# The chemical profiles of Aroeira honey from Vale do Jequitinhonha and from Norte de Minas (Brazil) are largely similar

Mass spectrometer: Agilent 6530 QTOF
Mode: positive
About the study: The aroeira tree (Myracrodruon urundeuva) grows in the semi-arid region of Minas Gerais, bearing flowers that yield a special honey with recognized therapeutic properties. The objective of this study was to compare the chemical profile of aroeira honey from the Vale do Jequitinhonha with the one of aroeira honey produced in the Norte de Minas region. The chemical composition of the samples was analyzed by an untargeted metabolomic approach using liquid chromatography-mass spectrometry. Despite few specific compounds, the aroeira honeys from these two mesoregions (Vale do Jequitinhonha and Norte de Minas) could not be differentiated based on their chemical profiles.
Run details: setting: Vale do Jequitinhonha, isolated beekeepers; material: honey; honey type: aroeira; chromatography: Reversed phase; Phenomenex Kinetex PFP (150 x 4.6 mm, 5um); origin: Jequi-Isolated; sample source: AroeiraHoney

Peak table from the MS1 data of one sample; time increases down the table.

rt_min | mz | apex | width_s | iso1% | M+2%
5.02 | 117.057 | 9.2e2 | 4 | - | -
5.03 | 141.002 | 2.0e3 | 14 | - | -
5.04 | 103.054 | 2.1e3 | 7 | - | -
5.04 | 456.209 | 9.4e2 | 8 | - | -
5.05 | 126.949 | 1.2e3 | 9 | - | -
5.05 | 311.142 | 9.6e2 | 13 | - | -
5.06 | 275.111 | 1.6e3 | 14 | - | -
5.07 | 278.152 | 2.2e3 | 7 | - | -
5.07 | 167.036 | 1.3e3 | 5 | - | -
5.08 | 441.802 | 1.4e3 | 42 | - | -
5.08 | 180.975 | 1.0e3 | 7 | - | -
5.08 | 244.942 | 1.5e3 | 10 | - | -
5.08 | 174.991 | 1.1e3 | 7 | - | -
5.09 | 152.981 | 1.5e3 | 16 | - | -
5.10 | 161.066 | 2.7e3 | 23 | - | -
5.10 | 137.964 | 1.0e3 | 24 | - | -
5.11 | 112.997 | 1.0e3 | 6 | - | -
5.11 | 146.064 | 1.0e3 | 4 | - | -
5.12 | 122.967 | 1.8e3 | 16 | - | -
5.12 | 175.920 | 1.6e3 | 21 | - | -
5.12 | 126.968 | 9.4e2 | 19 | - | -
5.13 | 144.102 | 1.8e3 | 24 | - | -
5.14 | 146.060 | 1.2e3 | 4 | - | -
5.14 | 231.140 | 1.2e3 | 7 | - | -
5.15 | 316.995 | 1.2e3 | 15 | - | -
5.16 | 127.039 | 1.8e3 | 11 | - | -
5.16 | 134.942 | 1.1e3 | 10 | - | -
5.17 | 393.296 | 1.8e3 | 6 | - | -
5.18 | 445.796 | 2.3e3 | 29 | - | -
5.18 | 122.969 | 1.5e3 | 3 | - | -
5.18 | 160.111 | 9.5e2 | 8 | - | -
5.18 | 154.976 | 9.4e2 | 7 | - | -
5.18 | 126.953 | 9.2e2 | 6 | - | -
5.18 | 110.009 | 1.7e3 | 36 | - | -
5.18 | 299.073 | 1.7e3 | 5 | - | -
5.18 | 122.054 | 1.1e3 | 18 | - | -
5.20 | 278.151 | 2.1e3 | 9 | - | -
5.20 | 122.966 | 1.4e3 | 4 | - | -
5.20 | 143.034 | 9.7e2 | 6 | - | -
5.20 | 118.945 | 9.3e2 | 8 | - | -
